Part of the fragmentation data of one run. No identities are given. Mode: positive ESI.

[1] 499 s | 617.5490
#Peak m/z|Intensity
250.2520|88
251.2566|65
262.2529|999
263.2559|798
264.2679|45
265.2712|45
280.2642|145
281.2665|119
582.5456|49
587.5937|72
599.5934|295

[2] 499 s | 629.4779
#Peak m/z|Intensity
239.2369|37
293.2107|163
327.2516|35
328.2552|31
355.2840|788
356.2878|999
383.3143|367
384.3188|542
412.3475|41
523.4705|150
524.4740|962
552.5049|269
629.4780|608

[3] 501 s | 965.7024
#Peak m/z|Intensity
339.2906|14
493.3865|16
494.3920|18
518.3949|22
578.5176|16
603.5334|45
604.5382|101
613.4801|21
614.4844|34
630.4847|15
631.4938|13
632.4932|21
753.5593|15
779.5828|25
793.5959|80
795.6095|104
805.5967|105
819.6093|49
821.5894|23
839.5970|29
841.6168|52
847.6429|230
853.6188|64
855.6337|23
861.6589|178
877.6154|21
878.7340|22
880.7399|15
890.6584|25
896.7377|180
905.6890|58
914.7518|19
919.7014|17
947.6974|24
947.7612|32
965.7099|999

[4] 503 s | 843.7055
#Peak m/z|Intensity
151.1125|7
184.0732|32
195.0354|8
259.2043|7
275.1998|7
277.2170|62
313.2759|8
351.2564|9
491.3728|7
543.4070|11
544.4099|17
545.4263|10
546.4244|13
549.4874|221
551.4967|7
561.4500|149
577.5156|8
587.4641|177
589.4822|105
602.5201|14
615.4975|224
644.6322|7
645.6406|23
663.6476|20
719.5842|28
729.6039|18
825.6990|140
826.6633|34
843.7056|999

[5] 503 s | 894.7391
#Peak m/z|Intensity
184.0736|31
277.2156|22
293.2124|8
439.3425|19
463.3427|12
465.3575|15
467.3723|14
477.3558|10
491.3737|21
493.3882|26
505.3911|11
531.4014|10
549.4874|258
561.4492|68
577.4432|12
587.4656|75
589.4805|55
603.4598|20
605.4798|9
614.4850|11
615.4974|109
621.4711|15
631.4915|17
719.5795|92
825.6985|16
841.6916|8
843.7051|103
859.6991|18
876.7155|18
877.7097|12
891.8978|12
894.7344|999

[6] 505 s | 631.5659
#Peak m/z|Intensity
252.2685|99
253.2716|75
264.2689|999
265.2721|827
282.2797|170
283.2820|132
601.6082|111
613.6111|372
629.6232|41
631.5604|37

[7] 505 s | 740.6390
#Peak m/z|Intensity
395.3137|22
437.3279|26
438.3300|47
439.3070|67
439.3379|90
440.3478|47
441.3523|45
453.3546|29
467.3189|26
467.3694|655
495.4000|33
551.5018|221
579.5319|156
599.5012|46
606.5568|39
607.5610|157
722.5798|21
740.6321|999

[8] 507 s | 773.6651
#Peak m/z|Intensity
149.1328|9
163.1485|9
243.2105|54
261.2207|201
285.2411|10
313.2724|20
317.2474|42
489.3906|43
491.3713|24
493.3896|15
495.4388|285
499.4466|16
517.4230|280
545.4549|122
551.4999|25
573.4856|224
577.5160|9
601.5186|42
755.6503|147
773.6595|999

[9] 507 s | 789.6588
#Peak m/z|Intensity
259.2057|39
277.2166|202
333.2427|22
495.4409|625
505.3877|102
533.4194|481
561.4508|253
571.4698|22
589.4824|517
617.5128|90
665.5341|31
771.6492|183
789.6586|999

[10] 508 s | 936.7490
#Peak m/z|Intensity
155.1066|16
239.2363|19
263.2364|24
313.2737|53
337.2734|33
437.3622|20
461.3625|19
465.3567|27
467.3727|166
477.3564|24
479.3721|168
491.3726|171
493.3877|81
503.3721|253
505.3874|59
513.3765|25
517.3873|86
521.3820|16
527.3929|23
529.3860|42
537.3760|30
539.3927|25
545.3846|23
551.3931|24
551.5021|51
563.3930|21
575.5026|498
577.5182|25
591.4995|17
629.4766|17
639.4799|20
663.4809|32
810.6444|22
933.7759|43
936.7474|999

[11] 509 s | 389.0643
#Peak m/z|Intensity
116.9690|382
134.9788|46
195.0364|999
371.0544|167
389.0648|48

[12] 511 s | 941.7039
#Peak m/z|Intensity
575.4990|9
597.4844|9
656.4996|15
669.5067|8
757.5924|9
768.5878|14
769.5953|249
781.5944|223
795.6106|78
811.6111|13
815.5995|60
823.6442|50
829.6155|213
837.6565|40
853.6167|17
881.6959|27
923.7356|31
941.7086|999

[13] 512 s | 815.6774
#Peak m/z|Intensity
184.0737|127
257.2120|10
259.2062|13
277.2163|67
333.2448|8
475.3737|8
477.3925|11
491.3759|8
521.4562|250
531.4032|11
533.4197|139
541.4605|13
559.4357|73
561.4518|44
587.4672|67
589.4795|45
597.4868|14
615.4977|263
635.6503|9
653.6602|12
675.5524|24
677.5717|10
691.5498|15
715.5825|8
769.5955|13
797.6651|159
815.6799|999

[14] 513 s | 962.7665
#Peak m/z|Intensity
155.1070|21
263.2374|25
265.2525|27
337.2737|39
339.2898|54
461.3617|27
463.3789|30
491.3726|220
493.3882|215
503.3730|155
505.3878|133
517.3873|66
519.4038|50
529.3876|37
531.4019|29
537.3769|51
539.3933|48
551.3934|44
553.4083|43
563.3932|30
565.4081|29
575.5021|39
577.5174|168
601.5181|518
603.5316|24
617.5134|23
629.4761|22
655.4915|23
663.4817|28
665.4978|21
836.6598|38
850.6741|28
893.7220|33
911.7305|23
959.7064|44
962.7629|999

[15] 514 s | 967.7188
#Peak m/z|Intensity
601.5165|26
623.4979|15
765.6050|12
766.6039|10
794.6010|15
795.6106|200
807.6085|327
821.6240|128
823.6052|11
837.6185|17
841.6139|54
849.6492|20
855.6321|190
863.6780|17
879.6282|34
907.7114|26
949.7070|12
967.7222|999

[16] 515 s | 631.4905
#Peak m/z|Intensity
250.2534|85
251.2566|63
262.2535|999
263.2568|723
280.2635|164
281.2679|120
293.2115|80
601.6092|107
613.6097|335
629.6249|39
631.4915|476

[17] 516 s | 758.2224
#Peak m/z|Intensity
73.0484|7
147.0703|38
184.0746|35
221.0858|77
266.9949|14
281.0489|185
341.0193|94
355.0727|47
415.0343|57
429.0890|111
437.3334|9
459.3448|9
490.3763|38
503.1061|149
739.5759|58
756.5863|47
756.6193|12
758.2219|999

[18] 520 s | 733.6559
#Peak m/z|Intensity
263.2376|40
264.2415|33
407.3169|72
408.3192|89
435.3472|724
436.3509|999
437.3618|42
438.3663|49
599.5033|183
600.5057|912
628.5377|172
698.5770|52
716.5872|453

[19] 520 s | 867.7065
#Peak m/z|Intensity
277.2168|34
311.2593|10
465.3568|10
475.3763|8
521.4359|9
531.4384|8
539.4459|17
557.4541|18
569.4547|9
571.4722|8
573.4872|135
585.4528|8
587.4658|127
589.4827|16
595.4702|27
611.4645|32
613.4821|247
615.4960|10
631.4931|11
695.5978|8
727.5854|19
729.5997|9
743.5798|8
753.6035|15
767.6180|51
849.6960|266
864.9465|16
867.7059|999

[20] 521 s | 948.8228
#Peak m/z|Intensity
265.2534|42
277.2166|103
293.2120|52
339.2894|112
491.3734|313
492.3765|50
493.3871|200
517.4269|75
519.4015|48
523.4013|42
531.4033|243
533.4180|53
549.4117|36
575.5009|76
577.5151|36
587.5029|45
601.5194|121
602.5217|139
603.5331|984
605.5449|39
613.4804|49
615.4984|999
617.5087|54
631.4916|331
641.5108|42
649.5029|197
773.6292|645
813.6547|47
879.7442|110
895.7371|104
897.7507|538
907.6966|40
913.7458|200
930.7623|40
931.7599|67
945.7755|79

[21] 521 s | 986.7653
#Peak m/z|Intensity
263.2373|7
306.2443|9
313.2743|11
337.2752|18
339.2894|16
437.3250|7
463.3425|8
515.3746|11
517.3868|16
527.3731|19
529.3882|25
541.3887|17
543.4061|9
553.3878|15
567.4014|7
573.4858|8
575.5016|210
577.5154|18
600.5093|8
601.5172|126
603.5328|9
809.6276|10
863.7122|10
892.7407|18
917.7261|8
926.7458|9
935.7336|7
983.6450|10
986.7706|999

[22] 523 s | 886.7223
#Peak m/z|Intensity
293.2121|63
294.2146|32
571.4733|53
573.4881|39
575.5031|78
576.5064|169
589.4819|18
597.4868|58
599.5051|38
604.4641|16
605.4772|84
606.4796|168
612.4696|14
615.4949|12
629.4759|154
630.4810|354
632.4988|21
833.7006|14
851.7121|393
868.7072|171
869.7168|37
886.7250|999

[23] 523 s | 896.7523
#Peak m/z|Intensity
239.2375|6
277.2159|14
293.2104|5
313.2753|11
467.3734|54
493.3890|8
505.3883|18
506.3970|10
551.5027|154
561.4570|6
561.4870|7
577.4792|5
589.4821|132
597.4822|5
598.4869|6
599.4948|8
600.5024|10
601.5131|15
602.5187|17
605.4764|23
613.4790|10
614.4841|33
615.4906|48
616.4922|46
617.5128|6
623.4854|5
721.5971|45
782.6235|6
796.6461|19
808.6164|12
845.7210|37
878.7211|112
879.7359|18
893.9003|12
896.7418|999

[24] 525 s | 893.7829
#Peak m/z|Intensity
277.2173|69
337.2747|55
385.3480|33
475.3781|40
491.3733|44
513.3933|37
521.4353|42
529.3896|41
539.4458|87
543.4046|46
557.4563|109
595.4720|114
597.4868|48
599.5029|364
611.4670|54
613.4832|999
615.4966|61
631.4944|67
753.6011|49
769.5954|34
779.6170|71
791.6171|33
793.6342|195
865.7253|35
875.7121|985
890.8892|69

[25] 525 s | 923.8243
#Peak m/z|Intensity
277.2164|87
278.2203|35
293.2125|36
313.2744|39
467.3729|89
468.3775|95
491.3719|163
492.3770|187
493.3888|102
494.3925|118
505.3882|49
506.3932|75
531.4044|50
532.4075|89
577.5195|572
578.5229|999
588.5031|45
589.4821|275
590.4866|483
605.4768|46
606.4793|95
615.4983|391
616.5018|787
631.4919|67
632.4955|152
650.5074|34
747.6127|147
748.6172|604
789.6735|39
854.7323|120
870.7245|33
871.7429|42
872.7422|603
888.7338|90
905.7599|47
920.8361|65

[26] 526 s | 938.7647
#Peak m/z|Intensity
155.1074|19
239.2382|18
265.2534|27
313.2745|52
339.2900|41
437.3643|27
463.3782|31
467.3741|209
479.3737|158
491.3729|20
493.3893|255
505.3895|241
509.3826|21
513.3782|43
519.4041|67
521.3850|17
527.3937|36
531.4037|41
539.3932|74
553.4108|42
565.4100|29
577.5193|544
639.4826|23
665.4972|30
812.6600|30
826.6781|22
935.7840|32
938.7646|999

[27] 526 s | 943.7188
#Peak m/z|Intensity
577.5174|31
599.5016|15
771.6100|199
783.6106|408
797.6262|147
817.6175|40
831.6314|169
883.7200|20
925.7392|35
943.7282|999

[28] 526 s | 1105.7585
#Peak m/z|Intensity
116.9691|51
195.0367|702
1014.8341|24
1087.7511|139
1105.7618|999

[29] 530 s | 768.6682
#Peak m/z|Intensity
184.0758|46
282.2832|17
341.2877|26
341.3006|28
389.3012|80
467.3738|509
468.3801|30
481.3938|46
488.3809|67
495.4041|457
495.4704|16
509.4492|16
512.3953|16
523.4175|21
549.4943|38
575.5081|96
577.5186|45
577.5416|17
578.5286|17
579.5356|318
579.5705|34
627.5328|437
750.5712|19
766.1697|26
768.6660|999

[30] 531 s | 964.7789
#Peak m/z|Intensity
155.1074|16
229.1440|17
265.2529|28
339.2907|55
341.3050|16
463.3783|42
491.3740|60
493.3892|304
495.4042|51
503.3734|64
505.3893|93
507.4048|48
517.3881|22
519.4052|46
531.4036|37
535.3990|26
539.3950|91
553.4102|75
565.4106|36
577.5199|52
578.5248|15
579.5321|46
601.5193|15
603.5349|463
619.5278|15
665.4985|25
792.6718|14
838.6757|39
852.6939|33
961.7139|35
964.7814|999

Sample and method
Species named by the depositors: Homo sapiens/Rattus norvegicus
Method: QTOF positive mode
Title: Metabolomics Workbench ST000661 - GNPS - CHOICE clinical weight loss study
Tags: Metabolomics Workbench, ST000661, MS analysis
